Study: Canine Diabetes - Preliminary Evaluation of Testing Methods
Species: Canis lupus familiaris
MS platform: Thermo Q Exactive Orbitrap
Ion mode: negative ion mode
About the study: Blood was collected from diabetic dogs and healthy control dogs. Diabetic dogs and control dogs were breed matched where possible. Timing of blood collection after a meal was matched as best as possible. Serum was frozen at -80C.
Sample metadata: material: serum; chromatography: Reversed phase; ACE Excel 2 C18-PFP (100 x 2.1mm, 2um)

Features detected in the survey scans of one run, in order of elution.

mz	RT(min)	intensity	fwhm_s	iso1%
100.9879	4.74	1.6e5	45	-
178.9778	4.74	6.6e4	27	-
117.0193	4.74	6.3e4	9	-
292.1037	4.75	6.4e4	7	-
92.0066	4.75	2.2e5	2	-
231.9781	4.77	6.4e4	20	-
160.8420	4.78	3.7e5	17	3
72.9925	4.80	2.9e5	19	-
89.0092	4.82	2.7e5	9	-
92.0066	4.83	2.2e5	1	-
89.0750	4.83	9.7e4	2	-
88.8992	4.83	7.3e4	4	-
255.8219	4.84	7.5e4	21	-
257.8190	4.84	7.5e4	19	-
92.0066	4.84	2.2e5	4	-
88.9652	4.87	2.6e5	15	-
89.0115	4.87	9.9e4	2	-
228.9599	4.93	3.6e5	311	-
144.0666	4.94	8.0e4	7	-
92.0066	4.96	2.0e5	3	-
92.0066	5.01	2.0e5	4	-
88.9648	5.02	2.6e5	4	-
89.0751	5.03	7.0e4	2	-
222.9470	5.04	8.9e4	228	-
89.0096	5.06	2.7e5	11	-
92.0066	5.07	1.9e5	4	-
89.0748	5.10	6.1e4	2	-
88.8995	5.11	7.2e4	1	-
92.0066	5.14	2.0e5	5	-
89.0096	5.21	2.4e5	8	-
89.0751	5.22	1.1e5	4	-
88.8988	5.22	1.0e5	2	-
218.9458	5.23	5.0e5	284	-
418.9028	5.23	2.1e5	233	-
88.9007	5.23	9.7e4	3	-
89.0769	5.23	8.8e4	2	-
334.9209	5.23	1.1e5	226	6
117.0557	5.27	1.3e5	7	-
92.0066	5.28	1.9e5	7	-
88.8991	5.31	7.1e4	3	-
88.9653	5.32	2.8e5	16	-
92.0066	5.32	2.0e5	4	-
89.0767	5.32	6.3e4	2	-
88.9011	5.32	6.0e4	2	-
268.9526	5.33	6.1e4	208	-
235.0821	5.34	2.1e5	7	-
424.9200	5.42	6.4e4	126	-
89.0751	5.43	1.3e5	2	-
88.8990	5.44	1.2e5	2	-
89.0765	5.44	6.5e4	2	-
100.9879	5.47	1.5e5	42	-
88.8992	5.50	7.6e4	3	-
89.0097	5.50	2.6e5	30	-
89.0765	5.50	6.7e4	2	-
169.0142	5.54	1.3e5	6	-
92.0066	5.54	2.1e5	20	-
88.8987	5.58	6.9e4	2	-
88.9008	5.59	7.6e4	3	-
89.0767	5.59	6.3e4	1	-
220.0647	5.59	1.6e5	7	-
96.9598	5.62	1.3e5	21	-
88.8989	5.63	1.1e5	2	-
380.0820	5.63	8.4e4	5	21
313.0984	5.64	2.9e5	6	-
88.9010	5.64	7.8e4	2	-
266.0893	5.64	1.4e5	6	-
356.0846	5.65	3.1e5	5	-
402.0900	5.65	1.2e5	6	19
134.0472	5.65	4.1e5	7	-
88.9653	5.68	2.3e5	19	-
98.0244	5.72	1.0e5	97	-
89.0751	5.72	7.8e4	1	-
88.8991	5.72	7.9e4	3	-
224.9627	5.74	6.5e4	216	-
87.0450	5.74	8.3e4	6	-
89.0110	5.75	1.7e5	5	-
185.0430	5.75	1.4e5	5	-
92.0066	5.77	2.2e5	7	-
92.0251	5.80	6.9e4	7	-
89.0753	5.81	8.1e4	1	-
220.0648	5.83	2.7e5	5	11
245.1141	5.86	1.8e5	4	-
89.0753	5.91	5.9e4	2	-
101.0072	5.92	6.2e4	54	-
89.0109	5.93	1.4e5	4	-
216.9801	5.94	9.4e4	5	-
186.0464	5.94	8.6e4	5	-
207.0255	5.94	6.1e4	5	-
127.9992	5.94	6.8e4	36	-
71.0496	5.95	3.0e5	5	8
157.0480	5.95	1.1e5	5	-
247.0133	5.95	4.4e5	6	-
161.0455	5.95	4.1e5	5	-
257.1005	5.95	4.0e5	4	12
175.0142	5.95	3.2e5	5	-
92.0250	5.95	1.3e5	9	-
215.0320	5.95	8.9e4	6	-
115.0401	5.95	3.6e5	5	6
291.0033	5.95	1.9e5	5	-
319.0709	5.95	1.1e5	3	-
229.0327	5.96	5.6e5	5	10
177.0113	5.96	9.6e4	6	-
315.0010	5.96	7.9e4	6	-
160.8420	5.96	4.4e5	13	-
243.1041	5.96	9.7e4	4	-
236.9848	5.96	6.1e4	6	-
334.9932	5.97	9.5e4	5	-
273.1456	5.97	7.6e4	2	-
253.0305	5.97	1.1e5	5	-
162.8390	5.97	3.9e5	13	-
164.8360	5.97	1.4e5	12	-
153.0227	5.98	1.6e5	10	-
100.9878	5.98	8.0e4	1	-
131.0349	5.99	2.1e5	6	-
92.0066	6.00	2.2e5	12	-
189.9992	6.00	7.2e4	45	-
96.9598	6.01	1.3e5	16	-
92.0250	6.01	1.5e5	4	-
92.0066	6.01	2.1e5	4	-
89.0237	6.03	2.4e5	90	3
89.0749	6.03	6.2e4	3	-
92.0250	6.03	1.6e5	2	-
89.0099	6.05	1.6e5	12	-
98.0244	6.07	1.8e5	21	-
282.0496	6.07	1.4e5	2	6
246.0730	6.08	3.0e5	3	9
336.0667	6.08	1.9e5	3	14
174.0043	6.08	6.1e4	36	-
92.0066	6.09	2.4e5	5	-
379.0505	6.09	3.1e5	2	18
269.0893	6.09	2.3e5	2	14
625.1540	6.09	1.0e5	2	28
115.9989	6.09	8.7e4	42	-
100.9879	6.09	8.2e4	17	-
441.0209	6.09	6.5e4	2	12
313.0790	6.10	4.5e5	2	12
135.0306	6.10	4.2e5	2	5
397.0311	6.10	2.6e5	3	16
557.1360	6.10	1.8e5	2	32
325.0320	6.10	1.7e5	2	-
146.0096	6.10	1.2e5	38	-
368.0845	6.10	1.0e5	2	21
381.0674	6.10	9.8e4	2	9
208.0648	6.10	2.7e5	5	-
148.0252	6.10	1.5e5	41	-
403.0481	6.10	1.1e5	3	15
365.0507	6.10	1.0e5	3	10
149.0090	6.10	7.4e4	37	-
92.0250	6.11	1.9e5	4	-
132.0302	6.11	1.6e5	83	-
112.0040	6.11	1.6e5	71	-
155.0099	6.12	7.7e4	38	-
89.0752	6.13	6.1e4	3	-
92.0250	6.13	1.7e5	1	-
92.0250	6.15	1.9e5	2	-
160.0253	6.15	8.3e4	17	-
304.9140	6.16	6.6e4	14	-
88.9660	6.17	1.3e5	4	-
181.0367	6.19	1.2e5	2	-
92.0250	6.19	1.8e5	2	-
159.0662	6.20	2.3e5	3	11
92.0066	6.21	2.2e5	3	-
208.9170	6.21	6.1e4	75	-
92.0250	6.21	1.9e5	1	-
88.9655	6.21	1.2e5	3	-
169.0982	6.22	2.9e5	4	9
142.0873	6.22	2.1e5	4	-
328.0897	6.23	5.3e5	2	13
350.0717	6.23	2.3e5	2	13
318.0607	6.23	1.9e5	2	9
79.9566	6.23	1.1e5	2	-
338.0192	6.23	8.7e4	4	-
502.0887	6.23	7.7e4	2	29
394.0611	6.23	6.2e4	2	-
92.0250	6.23	2.0e5	2	-
170.0918	6.24	3.2e5	3	-
238.0793	6.24	6.5e4	3	-
294.0295	6.24	4.8e5	4	13
114.0196	6.24	2.6e5	90	-
97.0040	6.24	1.8e5	4	-
132.9950	6.24	1.5e5	3	-
310.0019	6.24	1.3e5	4	15
142.0146	6.24	1.1e5	46	-
210.9725	6.24	8.4e4	3	-
86.0243	6.24	7.7e4	83	-
300.0470	6.25	1.4e5	4	-
316.0670	6.25	1.1e5	3	17
187.0359	6.25	1.1e5	43	-
144.0302	6.25	1.1e5	63	-
180.0666	6.25	1.1e5	3	10
362.0168	6.25	9.0e4	4	-
126.0197	6.25	8.7e4	74	-
226.0722	6.25	7.3e4	3	-
138.0309	6.25	1.9e5	13	-
157.0254	6.25	1.6e5	60	-
158.0094	6.25	9.6e4	38	-
115.0148	6.25	8.3e4	88	-
148.9545	6.25	1.4e5	5	-
130.0146	6.26	5.5e5	61	-
276.9552	6.26	1.4e5	6	-
96.9598	6.26	1.4e5	8	-
139.0150	6.26	9.2e4	69	-
171.0411	6.26	1.1e5	65	-
103.0034	6.26	3.5e5	65	-
79.9567	6.26	1.6e5	2	-
124.0157	6.26	6.8e4	6	-
217.9890	6.27	5.0e5	5	-
460.9830	6.27	1.7e5	4	17
286.9842	6.27	4.4e5	6	9
330.9740	6.27	4.0e5	6	-
118.0146	6.27	2.1e5	87	-
201.0152	6.27	8.8e4	33	-
338.9899	6.27	6.2e4	4	-
92.0066	6.28	2.5e5	14	-
96.9598	6.28	1.3e5	2	-
246.0981	6.28	6.3e4	2	-
169.0255	6.29	1.2e5	60	-
92.0250	6.29	2.1e5	4	-
75.0082	6.29	2.0e5	121	-
141.0194	6.29	1.1e5	3	-
348.9547	6.29	1.1e5	5	-
84.0087	6.29	4.8e5	92	-
88.9653	6.30	1.2e5	11	-
354.9715	6.30	6.6e4	5	-
305.0543	6.31	1.2e5	2	16
315.0835	6.31	1.5e5	2	15
359.0732	6.31	6.2e4	2	-
199.9812	6.32	6.2e4	77	-
88.9666	6.32	1.0e5	2	-
98.0245	6.32	2.2e5	14	-
206.0855	6.33	1.7e5	2	11
171.0663	6.35	3.3e5	3	11
390.0788	6.35	2.4e5	2	17
346.0889	6.35	1.6e5	2	17
290.0548	6.35	3.9e5	2	11
368.0708	6.35	2.9e5	2	16
254.0782	6.35	2.6e5	2	10
412.0607	6.35	1.2e5	2	16
159.0774	6.37	1.3e5	3	-
116.0717	6.37	1.2e5	3	-
210.0771	6.39	2.7e5	2	13
220.0648	6.40	8.9e4	2	20
92.0250	6.42	2.1e5	11	-
257.0778	6.44	1.1e5	2	-
103.0147	6.47	1.4e5	105	-
294.0655	6.47	7.8e4	3	27
246.0729	6.48	3.1e5	2	10
282.0496	6.48	1.9e5	2	10
336.0684	6.48	6.8e4	2	-
275.0658	6.48	6.9e4	2	-
207.0774	6.49	2.8e5	2	13
190.0509	6.49	1.3e5	2	-
204.9807	6.49	1.0e5	14	-
253.0829	6.49	1.3e5	2	14
173.0454	6.50	2.1e5	3	6
200.1291	6.50	8.8e4	2	8
275.0541	6.51	1.2e5	2	-
130.0873	6.51	3.2e5	2	9
102.0195	6.52	1.2e5	89	-
131.0350	6.52	1.0e5	4	-
239.0785	6.52	9.4e4	2	-
204.1240	6.54	6.4e4	2	-
92.0250	6.55	2.2e5	9	6
283.0683	6.56	7.6e4	2	-
146.9611	6.57	2.8e5	316	-
206.0855	6.57	2.2e5	2	14
303.0832	6.58	1.1e5	2	-
293.0544	6.58	9.0e4	2	-
308.0987	6.62	6.6e4	2	-
142.0873	6.63	3.9e5	3	8
129.0558	6.63	1.7e5	3	8
286.0909	6.63	7.0e4	2	-
141.0557	6.63	1.1e5	2	-
237.0856	6.64	7.0e4	3	-
92.0066	6.66	2.4e5	26	-
88.9655	6.66	7.7e4	4	-
219.0775	6.66	7.2e4	2	-
281.0890	6.68	1.6e5	2	15
149.0278	6.68	6.9e4	3	-
289.0864	6.68	1.1e5	4	-
98.0245	6.69	2.4e5	32	-
92.0250	6.71	2.2e5	14	-
96.0088	6.72	1.2e5	103	14
296.0999	6.72	1.3e5	2	-
327.0945	6.73	2.6e5	2	14
317.0655	6.73	1.2e5	2	-
200.1292	6.73	2.8e5	2	10
225.0880	6.73	1.8e5	3	13
365.1355	6.73	9.8e4	2	19
268.1165	6.73	7.5e4	2	-
113.0355	6.74	2.1e5	93	-
212.0541	6.75	1.2e5	3	-
143.0713	6.75	1.9e5	2	-
261.9848	6.80	7.7e4	2	-
235.0724	6.80	1.9e5	2	17
284.0886	6.81	2.2e5	2	14
330.0942	6.81	1.7e5	2	12
108.0202	6.82	1.0e5	92	-
123.0201	6.82	1.4e5	94	-
250.9689	6.82	9.6e4	2	-
143.0461	6.82	7.3e4	88	-
157.0506	6.83	2.3e5	3	-
155.9915	6.84	6.7e4	99	-
88.9658	6.84	6.3e4	2	-
290.0340	6.84	1.6e5	2	14
219.0875	6.85	7.2e4	6	-
178.9772	6.85	8.9e4	83	-
186.0771	6.86	7.9e4	4	-
180.0415	6.86	7.5e4	63	-
168.0415	6.86	6.4e4	51	-
197.0431	6.87	4.1e5	5	7
131.0713	6.87	3.4e5	6	8
259.0134	6.87	1.5e5	5	11
187.0142	6.87	9.3e4	5	-
219.0774	6.87	7.6e4	3	-
265.0305	6.87	6.7e4	4	-
470.1515	6.88	1.7e5	2	22
448.1438	6.88	1.4e5	2	19
159.0664	6.88	6.8e4	5	-
317.0501	6.88	6.6e4	2	-
141.0306	6.88	2.8e5	90	-
98.0245	6.88	2.3e5	34	-
127.0150	6.88	1.4e5	338	-
153.0305	6.88	9.9e4	82	-
97.0404	6.89	8.8e4	93	-
127.0402	6.91	1.5e5	2	-
137.0357	6.91	1.3e5	93	-
203.0020	6.92	1.6e5	4	8
218.0492	6.92	6.3e4	2	-
111.0199	6.93	1.6e5	99	-
176.0387	6.94	1.7e5	4	-
205.0730	6.94	8.7e4	2	-
181.0507	6.94	1.5e5	2	-
174.0561	6.95	9.2e4	2	-
229.1192	6.96	2.7e5	2	13
92.0250	6.96	2.1e5	18	-
309.1089	6.97	7.0e4	2	-
278.0703	6.98	1.3e5	2	17
99.0197	6.98	1.6e5	88	-
107.0249	6.98	1.4e5	79	-
158.0822	7.00	2.6e5	2	8
92.0066	7.03	2.3e5	31	-
310.1156	7.03	2.2e5	2	13
167.0326	7.04	1.1e5	2	-
213.0381	7.04	6.9e4	2	-
229.0028	7.04	5.9e4	2	-
89.0240	7.06	2.7e5	230	-
208.0615	7.08	5.1e5	2	13
90.9922	7.08	1.3e5	9	-
275.0884	7.09	1.9e5	2	11
307.1033	7.09	1.3e5	2	15
226.0697	7.10	2.2e5	2	9
116.0717	7.10	1.3e5	2	-
288.0398	7.10	6.2e4	2	-
227.1037	7.11	9.0e4	2	11
238.0179	7.11	6.2e4	1	-
233.0125	7.12	1.2e5	3	-
127.0514	7.12	9.9e4	83	-
130.0874	7.13	1.1e5	3	-
303.0720	7.13	7.4e4	2	-
232.9761	7.13	7.1e4	4	-
165.0226	7.16	7.1e4	4	-
121.0408	7.16	6.2e4	77	-
259.1298	7.16	3.2e5	2	13
308.1171	7.16	6.3e4	2	-
165.0305	7.17	9.6e4	2	-
175.0975	7.17	6.2e4	2	-
357.0826	7.17	1.0e5	2	17
234.0805	7.19	3.3e5	2	11
279.1018	7.19	8.2e4	2	18
233.0123	7.20	8.1e4	3	-
245.1141	7.21	1.2e5	2	15
114.9363	7.22	9.5e4	16	-
189.0769	7.22	9.0e4	2	-
219.0873	7.23	2.9e5	2	10
141.0558	7.23	3.9e5	2	9
157.0506	7.23	2.6e5	2	7
180.9235	7.23	1.1e5	8	-
313.0565	7.24	1.4e5	2	15
123.9021	7.24	2.7e5	16	-
285.0050	7.24	2.1e5	2	13
223.7981	7.24	1.3e5	6	-
138.8602	7.24	7.9e4	9	-
182.9211	7.24	7.8e4	8	-
225.7959	7.24	6.9e4	7	-
144.0666	7.25	4.6e5	4	8
261.0073	7.25	1.2e5	3	-
221.8004	7.25	8.2e4	7	-
125.8999	7.26	1.8e5	16	-
190.0543	7.27	2.3e5	2	-
383.1206	7.27	1.4e5	2	20
95.0247	7.30	8.3e4	81	-
280.0858	7.30	1.5e5	2	16
130.0874	7.30	1.5e5	2	-
143.0713	7.31	1.3e5	2	-
187.0612	7.31	1.3e5	2	10
99.0449	7.31	2.8e5	2	5
143.0350	7.31	1.6e5	2	-
157.0506	7.33	7.9e4	3	-
281.1117	7.33	1.6e5	2	15
